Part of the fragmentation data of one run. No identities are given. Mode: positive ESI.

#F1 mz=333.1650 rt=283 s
149.0599 -> 1.000
150.0650 -> 0.232
333.1680 -> 0.141
331.2168 -> 0.102
329.2228 -> 0.098
228.2085 -> 0.081
127.0001 -> 0.071
267.0687 -> 0.066
288.1412 -> 0.066
105.0318 -> 0.063
147.0174 -> 0.061
225.2045 -> 0.061
84.0785 -> 0.059
242.0590 -> 0.059
151.0584 -> 0.056
202.0996 -> 0.054
87.0421 -> 0.049
145.0099 -> 0.049
331.1551 -> 0.046
177.0892 -> 0.044
241.0591 -> 0.044
253.9161 -> 0.044

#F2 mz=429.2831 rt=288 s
429.2802 -> 1.000
387.2340 -> 0.137
109.0988 -> 0.111
190.9568 -> 0.098
95.0889 -> 0.086
197.0336 -> 0.086
299.1325 -> 0.083
160.0017 -> 0.080
331.0201 -> 0.070
288.9296 -> 0.067
333.1333 -> 0.067
152.8972 -> 0.062
309.1984 -> 0.062
326.8792 -> 0.062
233.0792 -> 0.060
260.0280 -> 0.060
274.9182 -> 0.060
210.2054 -> 0.057
343.6850 -> 0.057
409.0434 -> 0.057
319.0026 -> 0.054
407.3209 -> 0.054

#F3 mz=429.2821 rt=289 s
429.2806 -> 1.000
385.2223 -> 0.097
413.3032 -> 0.095
168.0795 -> 0.086
388.2314 -> 0.081
167.0913 -> 0.066
171.0725 -> 0.066
171.1195 -> 0.066
275.0504 -> 0.058
414.3170 -> 0.054
412.2975 -> 0.052
219.0174 -> 0.048
296.0986 -> 0.048
329.1486 -> 0.048
331.2119 -> 0.048
204.0289 -> 0.046
241.1913 -> 0.046
278.0642 -> 0.046
318.1206 -> 0.046
414.2274 -> 0.046
165.0052 -> 0.044
225.1654 -> 0.044

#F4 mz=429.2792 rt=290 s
429.2794 -> 1.000
413.3002 -> 0.157
133.0996 -> 0.107
86.0954 -> 0.082
414.3075 -> 0.080
383.8853 -> 0.075
417.5067 -> 0.075
334.9335 -> 0.073
124.0789 -> 0.068
149.0604 -> 0.066
195.9712 -> 0.066
199.1477 -> 0.066
408.9447 -> 0.064
215.0267 -> 0.061
412.2868 -> 0.061
145.0979 -> 0.059
149.1360 -> 0.057
162.1028 -> 0.057
268.2296 -> 0.057
405.0157 -> 0.057
186.1360 -> 0.055
421.4761 -> 0.055

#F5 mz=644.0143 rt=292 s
644.0130 -> 1.000
281.0515 -> 0.107
286.9854 -> 0.107
234.1196 -> 0.102
368.0023 -> 0.102
363.2319 -> 0.099
295.9673 -> 0.078
284.2531 -> 0.075
465.2334 -> 0.075
409.0391 -> 0.070
465.3465 -> 0.070
589.2640 -> 0.070
327.0406 -> 0.067
564.0398 -> 0.067
175.0093 -> 0.064
623.2844 -> 0.064
125.0339 -> 0.062
269.1221 -> 0.059
269.9392 -> 0.059
271.0312 -> 0.059
241.9456 -> 0.056
345.1301 -> 0.056

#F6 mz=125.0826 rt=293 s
84.9603 -> 1.000
110.0834 -> 0.453
77.0049 -> 0.422
83.0587 -> 0.407
102.0194 -> 0.313

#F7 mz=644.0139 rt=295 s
644.0096 -> 1.000
334.6564 -> 0.112
622.0439 -> 0.102
642.3436 -> 0.087
219.0690 -> 0.084
445.9843 -> 0.071
575.2201 -> 0.071
206.1213 -> 0.066
461.2563 -> 0.066
480.0894 -> 0.066
155.0124 -> 0.064
641.9026 -> 0.064
301.9234 -> 0.061
413.2313 -> 0.061
632.7731 -> 0.061
117.0901 -> 0.059
380.2271 -> 0.059
302.0987 -> 0.056
167.1450 -> 0.054
136.0480 -> 0.051
294.2148 -> 0.051
480.1424 -> 0.051

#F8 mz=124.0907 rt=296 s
83.0609 -> 1.000
84.0409 -> 0.581

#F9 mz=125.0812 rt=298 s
120.9839 -> 1.000
84.9585 -> 0.971
108.0416 -> 0.184

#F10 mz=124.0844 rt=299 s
124.0867 -> 1.000
84.0401 -> 0.063
122.1024 -> 0.046
100.1191 -> 0.042

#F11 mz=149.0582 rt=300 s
149.0596 -> 1.000
105.0351 -> 0.314
121.0278 -> 0.106
85.0480 -> 0.050
98.1242 -> 0.050
96.0291 -> 0.044
111.0234 -> 0.044

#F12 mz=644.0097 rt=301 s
644.0099 -> 1.000
337.1018 -> 0.120
492.9094 -> 0.108
305.9841 -> 0.105
141.0311 -> 0.094
368.4336 -> 0.091
250.9357 -> 0.088
294.0283 -> 0.080
641.3074 -> 0.080
415.0332 -> 0.077
619.0958 -> 0.077
338.1136 -> 0.074
506.5829 -> 0.074
592.0536 -> 0.074
334.9179 -> 0.071
367.2039 -> 0.068
437.2026 -> 0.068
499.2325 -> 0.068
593.0270 -> 0.068
599.3688 -> 0.068
640.4165 -> 0.068
175.0480 -> 0.066

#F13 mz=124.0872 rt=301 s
124.0872 -> 1.000
84.9587 -> 0.047

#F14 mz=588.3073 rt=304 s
343.1665 -> 1.000
586.0538 -> 0.328
344.1716 -> 0.318
285.2394 -> 0.270
504.2621 -> 0.244
558.0142 -> 0.211
464.2343 -> 0.175
211.1283 -> 0.149
552.2747 -> 0.143
465.2276 -> 0.136
570.3047 -> 0.133
299.1419 -> 0.127
337.1068 -> 0.123
300.1530 -> 0.114
426.2646 -> 0.104
451.1548 -> 0.104
471.5751 -> 0.104
507.5303 -> 0.104
178.1254 -> 0.101
394.1920 -> 0.101
128.0765 -> 0.097
279.0161 -> 0.097

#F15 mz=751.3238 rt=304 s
437.1977 -> 1.000
438.2019 -> 0.210
437.1056 -> 0.116
195.0474 -> 0.097
365.1188 -> 0.092
235.0860 -> 0.090
610.3693 -> 0.090
337.1093 -> 0.080
567.9326 -> 0.078
438.4244 -> 0.073
733.2379 -> 0.073
409.2377 -> 0.066
128.9552 -> 0.064
177.0196 -> 0.064
477.2251 -> 0.064
577.8752 -> 0.061
595.0006 -> 0.061
735.0247 -> 0.061
582.0172 -> 0.059
159.0315 -> 0.057
324.1940 -> 0.057
332.0855 -> 0.057

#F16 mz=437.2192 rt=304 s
435.2100 -> 1.000
417.0751 -> 0.909
278.1277 -> 0.887
421.2867 -> 0.864
375.3430 -> 0.818
110.0696 -> 0.636
87.0444 -> 0.614
307.0350 -> 0.591
391.9884 -> 0.591
394.8741 -> 0.591
373.0500 -> 0.568
395.8797 -> 0.568
416.8386 -> 0.568
433.2246 -> 0.568
178.9353 -> 0.546
390.2128 -> 0.546
420.3220 -> 0.523
197.8972 -> 0.500
321.1989 -> 0.500
235.1389 -> 0.477
252.0031 -> 0.477
280.2232 -> 0.477

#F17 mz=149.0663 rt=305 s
105.0346 -> 1.000
132.1051 -> 0.504
106.0358 -> 0.352
121.0289 -> 0.276
126.9758 -> 0.257
85.0270 -> 0.248
130.9991 -> 0.219

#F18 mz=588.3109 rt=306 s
343.1679 -> 1.000
586.0498 -> 0.310
188.0907 -> 0.209
122.0615 -> 0.148
464.2152 -> 0.148
504.2697 -> 0.145
466.2277 -> 0.131
337.1072 -> 0.128
450.2225 -> 0.128
301.1540 -> 0.125
552.2900 -> 0.125
168.0209 -> 0.121
326.9156 -> 0.121
87.0982 -> 0.104
389.7346 -> 0.104
209.1050 -> 0.101
338.1034 -> 0.101
180.1043 -> 0.098
538.1619 -> 0.098
570.2986 -> 0.098
206.1042 -> 0.094
207.0942 -> 0.094

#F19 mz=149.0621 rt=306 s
149.0594 -> 1.000
105.0340 -> 0.391
139.0844 -> 0.083
135.0331 -> 0.071
74.9321 -> 0.066

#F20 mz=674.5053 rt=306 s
674.4987 -> 1.000
365.1266 -> 0.402
368.2720 -> 0.280
359.2253 -> 0.258
99.0868 -> 0.250
117.0921 -> 0.250
134.9954 -> 0.220
217.0956 -> 0.220
176.1039 -> 0.212
337.1014 -> 0.205
503.9109 -> 0.205
394.2717 -> 0.197
603.0398 -> 0.197
335.1397 -> 0.189
627.1032 -> 0.189
650.1884 -> 0.189
175.1349 -> 0.182
511.2087 -> 0.182
658.4969 -> 0.182
145.0970 -> 0.174
624.9865 -> 0.174
251.0992 -> 0.167

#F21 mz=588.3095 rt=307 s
343.1650 -> 1.000
285.2423 -> 0.373
588.3182 -> 0.370
344.1722 -> 0.206
570.3074 -> 0.167
504.2709 -> 0.164
333.1851 -> 0.155
294.0752 -> 0.152
206.1090 -> 0.140
586.0151 -> 0.128
507.5526 -> 0.125
551.4091 -> 0.119
189.0968 -> 0.110
342.1562 -> 0.110
391.0979 -> 0.104
404.2081 -> 0.104
515.5762 -> 0.104
438.2111 -> 0.102
92.0525 -> 0.096
188.0960 -> 0.096
270.1353 -> 0.096
440.4483 -> 0.096

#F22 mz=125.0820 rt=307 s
125.0830 -> 1.000
84.9647 -> 0.285
87.0212 -> 0.285
120.9811 -> 0.204
102.9313 -> 0.183
83.0619 -> 0.168
85.0771 -> 0.153
102.9641 -> 0.139
84.0455 -> 0.131

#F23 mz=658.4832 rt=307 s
175.1341 -> 1.000
117.0899 -> 0.764
233.1747 -> 0.351
349.2549 -> 0.189
256.1757 -> 0.152
337.1044 -> 0.139
514.8626 -> 0.132
291.2143 -> 0.128
270.9669 -> 0.122
486.8034 -> 0.105
252.1803 -> 0.098
256.8232 -> 0.098
99.0787 -> 0.091
481.7967 -> 0.091
354.0757 -> 0.088
119.0982 -> 0.084
213.1496 -> 0.084
599.4410 -> 0.084
658.4824 -> 0.084
172.9428 -> 0.081
195.0254 -> 0.081
408.3036 -> 0.081

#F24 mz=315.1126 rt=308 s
149.0597 -> 1.000
105.0323 -> 0.114
150.0617 -> 0.103
149.0275 -> 0.074
105.0065 -> 0.042
99.0823 -> 0.036
229.9765 -> 0.033
115.0383 -> 0.032
216.1374 -> 0.031
119.0897 -> 0.030
121.1047 -> 0.028
286.8965 -> 0.028
91.0557 -> 0.027
86.0970 -> 0.026
173.0135 -> 0.026
251.2441 -> 0.026
281.1848 -> 0.026
313.2728 -> 0.026
153.0905 -> 0.025
256.0317 -> 0.025
291.0670 -> 0.025
109.1020 -> 0.024

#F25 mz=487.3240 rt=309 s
487.3238 -> 1.000
402.2290 -> 0.130
415.8288 -> 0.120
281.2504 -> 0.111
256.9687 -> 0.093
431.2064 -> 0.093
279.9947 -> 0.089
295.1188 -> 0.083
399.0627 -> 0.083
468.1820 -> 0.083
153.0281 -> 0.080
193.0946 -> 0.080
431.1679 -> 0.080
467.0678 -> 0.080
355.1825 -> 0.077
440.2188 -> 0.077
445.3030 -> 0.077
162.1053 -> 0.074
245.0236 -> 0.074
268.0377 -> 0.074
485.3055 -> 0.074
363.9161 -> 0.071

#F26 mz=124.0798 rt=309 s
83.0615 -> 1.000

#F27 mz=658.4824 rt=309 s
117.0907 -> 1.000
175.1331 -> 0.441
233.1719 -> 0.294
291.2186 -> 0.158
175.1929 -> 0.144
483.3591 -> 0.138
413.1760 -> 0.130
392.8749 -> 0.107
582.3325 -> 0.104
463.1255 -> 0.101
135.1091 -> 0.095
366.1248 -> 0.092
290.1677 -> 0.086
403.3501 -> 0.086
460.0437 -> 0.084
543.1752 -> 0.084
99.0807 -> 0.081
101.0836 -> 0.081
656.9285 -> 0.081
303.0400 -> 0.078
95.0508 -> 0.075
135.0818 -> 0.075

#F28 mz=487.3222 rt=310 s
487.3281 -> 1.000
465.2233 -> 0.106
357.2834 -> 0.095
409.1856 -> 0.090
482.1375 -> 0.076
449.2517 -> 0.074
386.1465 -> 0.072
429.2224 -> 0.065
183.0271 -> 0.064
411.2046 -> 0.062
371.1633 -> 0.057
392.1140 -> 0.057
429.0742 -> 0.055
163.1136 -> 0.051
230.0296 -> 0.049
485.3014 -> 0.049
369.1926 -> 0.048
215.0249 -> 0.046
365.1933 -> 0.046
413.2253 -> 0.046
221.0627 -> 0.044
118.1228 -> 0.042

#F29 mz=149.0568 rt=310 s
149.0604 -> 1.000
105.0352 -> 0.337
116.0047 -> 0.058

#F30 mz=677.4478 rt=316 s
677.4427 -> 1.000
365.1364 -> 0.729
337.1186 -> 0.280
366.1484 -> 0.219
622.0306 -> 0.155
338.1125 -> 0.149
377.0660 -> 0.093
337.0484 -> 0.090
237.0932 -> 0.085
534.8292 -> 0.082
637.6087 -> 0.082
422.8494 -> 0.079
261.0333 -> 0.076
674.4313 -> 0.076
495.4715 -> 0.073
363.0206 -> 0.070
438.0863 -> 0.070
335.0555 -> 0.067
565.6648 -> 0.067
629.2783 -> 0.064
297.0251 -> 0.061
326.2990 -> 0.061

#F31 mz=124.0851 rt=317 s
124.0860 -> 1.000
84.9124 -> 0.036

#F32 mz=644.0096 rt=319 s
644.0108 -> 1.000
263.1130 -> 0.086
303.1888 -> 0.081
309.8436 -> 0.081
463.9166 -> 0.081
532.2310 -> 0.078
549.9858 -> 0.078
299.1102 -> 0.076
159.1184 -> 0.071
441.9080 -> 0.071
610.5234 -> 0.071
255.0794 -> 0.068
552.9777 -> 0.068
215.0245 -> 0.066
289.1285 -> 0.066
604.0446 -> 0.066
326.2048 -> 0.061
641.0085 -> 0.061
158.9628 -> 0.058
406.8994 -> 0.058
641.5195 -> 0.058
642.3278 -> 0.058

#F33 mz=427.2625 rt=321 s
285.2408 -> 1.000
365.2113 -> 0.240
427.2657 -> 0.236
216.0580 -> 0.196
286.2378 -> 0.186
408.2560 -> 0.142
308.1520 -> 0.135
286.1463 -> 0.132
109.1008 -> 0.125
313.2372 -> 0.125
299.1389 -> 0.105
397.1265 -> 0.101
257.2173 -> 0.091
129.1063 -> 0.088
395.7131 -> 0.088
177.0944 -> 0.084
320.1713 -> 0.081
330.0335 -> 0.081
338.9167 -> 0.081
399.9880 -> 0.078
290.0277 -> 0.071
344.9202 -> 0.071

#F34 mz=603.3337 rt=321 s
299.2568 -> 1.000
518.2875 -> 0.562
603.3344 -> 0.358
566.3089 -> 0.318
300.2609 -> 0.284
206.0995 -> 0.247
152.0698 -> 0.225
188.0932 -> 0.182
294.0732 -> 0.167
304.0842 -> 0.167
140.0699 -> 0.164
584.2794 -> 0.160
223.9379 -> 0.148
519.3026 -> 0.145
126.0568 -> 0.139
224.1149 -> 0.136
584.3249 -> 0.120
422.2708 -> 0.114
499.2631 -> 0.114
188.0672 -> 0.111
149.0669 -> 0.105
316.1597 -> 0.099

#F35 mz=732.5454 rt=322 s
732.5464 -> 1.000
571.2553 -> 0.478
689.9952 -> 0.478
514.5443 -> 0.464
489.0062 -> 0.420
503.0147 -> 0.420
175.1328 -> 0.406
226.1245 -> 0.406
246.9593 -> 0.377
313.0334 -> 0.362
566.8588 -> 0.362
99.0813 -> 0.348
599.4370 -> 0.348
715.5175 -> 0.348
547.2165 -> 0.333
256.2018 -> 0.319
125.0270 -> 0.290
184.0743 -> 0.290
343.9275 -> 0.275
501.8531 -> 0.275
581.9269 -> 0.275
617.0333 -> 0.275

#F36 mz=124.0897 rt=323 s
124.0861 -> 1.000
83.0582 -> 0.048
106.9948 -> 0.046
84.0437 -> 0.034
97.0802 -> 0.031
107.0579 -> 0.028

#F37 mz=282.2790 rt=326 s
282.2813 -> 1.000
121.1025 -> 0.101
238.9357 -> 0.099
252.2685 -> 0.086
264.2526 -> 0.083
149.0603 -> 0.076
133.0845 -> 0.068
133.1008 -> 0.068
191.1811 -> 0.068
253.2771 -> 0.068
245.2268 -> 0.066
155.1463 -> 0.063
153.0469 -> 0.061
240.2336 -> 0.061
247.2440 -> 0.061
136.9273 -> 0.058
141.1266 -> 0.058
85.0984 -> 0.056
84.0859 -> 0.053
176.1114 -> 0.053
251.0718 -> 0.053
147.1153 -> 0.051

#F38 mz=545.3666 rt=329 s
545.3664 -> 1.000
210.1231 -> 0.132
120.9687 -> 0.119
301.0633 -> 0.100
335.1482 -> 0.100
330.1076 -> 0.097
503.0840 -> 0.094
286.0429 -> 0.092
400.9530 -> 0.081
476.4882 -> 0.081
299.2567 -> 0.078
390.9206 -> 0.078
408.6811 -> 0.078
418.9803 -> 0.078
189.0466 -> 0.076
191.0401 -> 0.076
373.0954 -> 0.076
145.1339 -> 0.073
310.0278 -> 0.073
489.9446 -> 0.073
461.6856 -> 0.070
523.6357 -> 0.070

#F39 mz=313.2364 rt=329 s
149.0595 -> 1.000
313.2327 -> 0.579
150.0650 -> 0.042
176.9244 -> 0.037
173.0316 -> 0.035
105.0322 -> 0.032
262.1410 -> 0.032
306.9121 -> 0.031
247.2448 -> 0.029
249.0612 -> 0.029
267.9644 -> 0.029
101.0580 -> 0.027
222.9421 -> 0.027
109.0922 -> 0.026
308.7769 -> 0.026
151.1564 -> 0.025
293.2133 -> 0.025
88.0173 -> 0.023
125.1330 -> 0.023
160.9659 -> 0.023
225.1627 -> 0.023
308.9004 -> 0.023

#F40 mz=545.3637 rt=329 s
545.3640 -> 1.000
542.2979 -> 0.078
185.1689 -> 0.073
342.0370 -> 0.073
162.1109 -> 0.071
543.4158 -> 0.071
187.0027 -> 0.069
288.9153 -> 0.065
122.1057 -> 0.063
286.2421 -> 0.063
341.9005 -> 0.063
234.0415 -> 0.060
423.0710 -> 0.060
343.3112 -> 0.058
455.1050 -> 0.056
261.1161 -> 0.054
341.2936 -> 0.054
489.1289 -> 0.054
157.0229 -> 0.052
187.1172 -> 0.052
337.1010 -> 0.052
466.2908 -> 0.052

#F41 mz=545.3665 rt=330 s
545.3641 -> 1.000
162.1111 -> 0.217
285.2522 -> 0.115
289.1543 -> 0.101
337.1002 -> 0.101
100.0835 -> 0.099
130.0241 -> 0.085
213.9667 -> 0.079
319.1963 -> 0.079
89.0587 -> 0.076
372.2029 -> 0.076
309.1375 -> 0.073
455.9165 -> 0.073
473.9963 -> 0.073
503.3158 -> 0.073
184.0715 -> 0.068
215.2007 -> 0.068
282.2657 -> 0.068
411.9096 -> 0.068
455.7794 -> 0.068
514.9180 -> 0.068
185.9818 -> 0.065

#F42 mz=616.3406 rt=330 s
540.0027 -> 1.000
313.2736 -> 0.993
393.9680 -> 0.879
245.9363 -> 0.854
287.9480 -> 0.630
331.9558 -> 0.619
243.9379 -> 0.533
311.9526 -> 0.467
289.9406 -> 0.443
212.9165 -> 0.439
475.9966 -> 0.436
247.9327 -> 0.422
413.9768 -> 0.412
246.9179 -> 0.384
391.9689 -> 0.349
415.9644 -> 0.349
274.9347 -> 0.346
351.9644 -> 0.339
269.9397 -> 0.336
267.9464 -> 0.308
272.9316 -> 0.284
616.3386 -> 0.263

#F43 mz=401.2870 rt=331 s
401.2910 -> 1.000
399.3108 -> 0.243
366.9994 -> 0.085
376.9859 -> 0.070
387.0093 -> 0.058
360.0123 -> 0.049
385.3206 -> 0.048
143.0116 -> 0.041
199.1553 -> 0.041
90.0620 -> 0.039
116.9622 -> 0.039
357.9909 -> 0.039
163.0729 -> 0.037
164.1548 -> 0.035
247.9378 -> 0.035
399.2531 -> 0.035
110.0631 -> 0.034
136.9192 -> 0.034
220.0506 -> 0.034
356.9963 -> 0.034
373.2295 -> 0.034
86.0966 -> 0.032

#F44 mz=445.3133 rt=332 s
445.3154 -> 1.000
443.3359 -> 0.183
117.0949 -> 0.070
433.0284 -> 0.057
310.1798 -> 0.054
130.0485 -> 0.052
435.4651 -> 0.050
365.2479 -> 0.048
428.2967 -> 0.048
157.0515 -> 0.047
359.0040 -> 0.047
413.4878 -> 0.047
437.2048 -> 0.045
303.2496 -> 0.043
366.9106 -> 0.043
401.8555 -> 0.043
121.0997 -> 0.041
285.0687 -> 0.041
356.6641 -> 0.041
360.8899 -> 0.041
409.9326 -> 0.041
297.1283 -> 0.039

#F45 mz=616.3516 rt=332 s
393.9701 -> 1.000
540.0043 -> 0.815
455.9914 -> 0.602
289.9427 -> 0.571
245.9410 -> 0.552
246.9198 -> 0.516
313.2712 -> 0.512
247.9330 -> 0.485
125.9945 -> 0.448
331.9511 -> 0.448
616.3441 -> 0.444
329.9575 -> 0.404
413.9789 -> 0.367
254.9291 -> 0.358
206.9743 -> 0.343
558.0203 -> 0.330
287.9395 -> 0.321
411.9774 -> 0.315
182.9700 -> 0.309
243.9390 -> 0.299
212.9147 -> 0.293
241.9419 -> 0.293

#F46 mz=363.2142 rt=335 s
363.2173 -> 1.000
263.9368 -> 0.238
313.1825 -> 0.224
181.1243 -> 0.211
90.9752 -> 0.190
320.0810 -> 0.184
87.9784 -> 0.177
144.1001 -> 0.163
224.9247 -> 0.163
342.3873 -> 0.163
164.0779 -> 0.156
355.2692 -> 0.156
125.0975 -> 0.143
216.0795 -> 0.136
334.6594 -> 0.129
176.0858 -> 0.122
171.0993 -> 0.116
255.0197 -> 0.116
361.1362 -> 0.109

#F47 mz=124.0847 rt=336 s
124.0877 -> 1.000
112.0258 -> 0.042
83.0708 -> 0.022
84.0453 -> 0.022
84.0661 -> 0.021

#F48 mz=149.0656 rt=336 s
105.0329 -> 1.000
133.0542 -> 0.189
146.0186 -> 0.128

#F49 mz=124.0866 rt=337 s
124.0869 -> 1.000
122.5181 -> 0.068

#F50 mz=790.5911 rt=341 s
790.5950 -> 1.000
184.0707 -> 0.249
786.9165 -> 0.243
352.1894 -> 0.237
478.2378 -> 0.213
143.0069 -> 0.207
429.4610 -> 0.183
338.0997 -> 0.172
720.0840 -> 0.172
378.0735 -> 0.166
680.9245 -> 0.166
698.9943 -> 0.166
415.0161 -> 0.160
185.0905 -> 0.154
205.1623 -> 0.154
233.1758 -> 0.154
653.1740 -> 0.154
179.0118 -> 0.148
418.9595 -> 0.148
505.3246 -> 0.148
288.1457 -> 0.142
544.9012 -> 0.142

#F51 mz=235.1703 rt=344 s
235.1713 -> 1.000
179.1098 -> 0.103
212.1652 -> 0.062
166.9192 -> 0.056
215.0292 -> 0.056
177.0131 -> 0.054
218.0947 -> 0.048
143.0254 -> 0.047
130.9767 -> 0.043
158.0541 -> 0.041
176.9714 -> 0.030

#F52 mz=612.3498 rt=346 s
313.2720 -> 1.000
532.3026 -> 0.764
188.0923 -> 0.750
580.3262 -> 0.465
337.1039 -> 0.326
140.0660 -> 0.292
598.3398 -> 0.281
528.3062 -> 0.201
562.3309 -> 0.191
562.2961 -> 0.181
514.2937 -> 0.177
87.0463 -> 0.174
276.0588 -> 0.174
314.2791 -> 0.163
529.3071 -> 0.153
122.0478 -> 0.135
532.1527 -> 0.128
92.0494 -> 0.125
142.9344 -> 0.125
532.5048 -> 0.122
94.0662 -> 0.118
577.3434 -> 0.118

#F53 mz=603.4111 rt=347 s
603.4045 -> 1.000
341.2969 -> 0.193
299.2597 -> 0.180
516.3057 -> 0.161
516.2653 -> 0.151
502.2794 -> 0.141
522.2443 -> 0.141
564.3376 -> 0.125
188.0896 -> 0.118
600.3486 -> 0.111
140.0695 -> 0.108
116.0723 -> 0.102
327.1441 -> 0.098
428.0277 -> 0.095
594.2112 -> 0.095
267.2496 -> 0.092
391.2043 -> 0.092
518.3116 -> 0.089
531.4533 -> 0.089
586.2576 -> 0.089
189.0936 -> 0.085
271.1552 -> 0.085

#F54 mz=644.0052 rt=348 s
644.0121 -> 1.000
642.3643 -> 0.446
188.0890 -> 0.285
339.2925 -> 0.240
339.2725 -> 0.218
558.3148 -> 0.218
622.0373 -> 0.187
624.3623 -> 0.171
539.2673 -> 0.165
557.2691 -> 0.120
561.8390 -> 0.117
606.3478 -> 0.114
147.0481 -> 0.108
489.1851 -> 0.104
621.3331 -> 0.104
172.9507 -> 0.101
616.3182 -> 0.101
625.3545 -> 0.101
85.0270 -> 0.098
170.0756 -> 0.098
223.1847 -> 0.095
625.5676 -> 0.095

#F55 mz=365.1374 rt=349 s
365.1390 -> 1.000
337.3837 -> 0.067
184.0892 -> 0.065
126.0257 -> 0.063
162.0542 -> 0.056
291.1690 -> 0.052
363.2911 -> 0.052
237.0764 -> 0.050
317.1362 -> 0.050
325.3206 -> 0.048
363.1714 -> 0.048
107.9608 -> 0.046
301.0129 -> 0.046
345.1954 -> 0.046
89.0566 -> 0.043
167.0653 -> 0.043
349.2699 -> 0.041
250.1011 -> 0.039
363.2615 -> 0.039
279.1292 -> 0.037
183.0202 -> 0.035

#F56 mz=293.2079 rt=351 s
293.2101 -> 1.000
113.0978 -> 0.104
236.1694 -> 0.096
199.1189 -> 0.088
111.0776 -> 0.083
139.1084 -> 0.078
140.0667 -> 0.078
97.0627 -> 0.073
260.0532 -> 0.073
144.1077 -> 0.070
196.9814 -> 0.068
132.9871 -> 0.065
125.0326 -> 0.062
257.1352 -> 0.062
181.0457 -> 0.055
176.9751 -> 0.052
184.0748 -> 0.052
203.0977 -> 0.052
277.1844 -> 0.052
269.9930 -> 0.049
141.0354 -> 0.047
276.0853 -> 0.047

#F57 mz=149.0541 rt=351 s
105.0346 -> 1.000
107.9308 -> 0.658

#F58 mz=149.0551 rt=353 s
106.0275 -> 1.000
105.0305 -> 0.857
132.0009 -> 0.571
130.0868 -> 0.543
132.1004 -> 0.486
80.9491 -> 0.457

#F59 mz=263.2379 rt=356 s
263.2389 -> 1.000
245.2345 -> 0.176
147.1186 -> 0.141
245.0875 -> 0.129
80.0576 -> 0.117
109.0990 -> 0.117
135.1178 -> 0.112
209.1907 -> 0.102
107.0842 -> 0.088
237.1787 -> 0.088
161.1369 -> 0.085
151.1490 -> 0.081
82.0745 -> 0.071
79.0362 -> 0.063
261.1304 -> 0.063
81.0723 -> 0.061
133.0636 -> 0.061
176.1560 -> 0.061
191.1685 -> 0.061
252.9333 -> 0.061
83.0824 -> 0.059
123.1158 -> 0.059

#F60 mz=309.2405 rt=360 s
309.2402 -> 1.000
149.0980 -> 0.081
133.0624 -> 0.079
175.0418 -> 0.072
233.2274 -> 0.066
251.2432 -> 0.066
307.2307 -> 0.062
85.1025 -> 0.060
291.2667 -> 0.060
269.2521 -> 0.059
125.0958 -> 0.049
240.0918 -> 0.049
135.1144 -> 0.047
164.8727 -> 0.047
187.1638 -> 0.045
285.0265 -> 0.045
167.1458 -> 0.043
237.1031 -> 0.043
211.1723 -> 0.042
174.9948 -> 0.040
271.1136 -> 0.040
286.1102 -> 0.040

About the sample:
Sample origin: Homo sapiens
Mass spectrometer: impact
Method: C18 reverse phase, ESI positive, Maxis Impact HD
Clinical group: healthy
Extract: ethanol-water (9:1)
Material: feces
Time: day 24
Data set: Malawi Legume Study
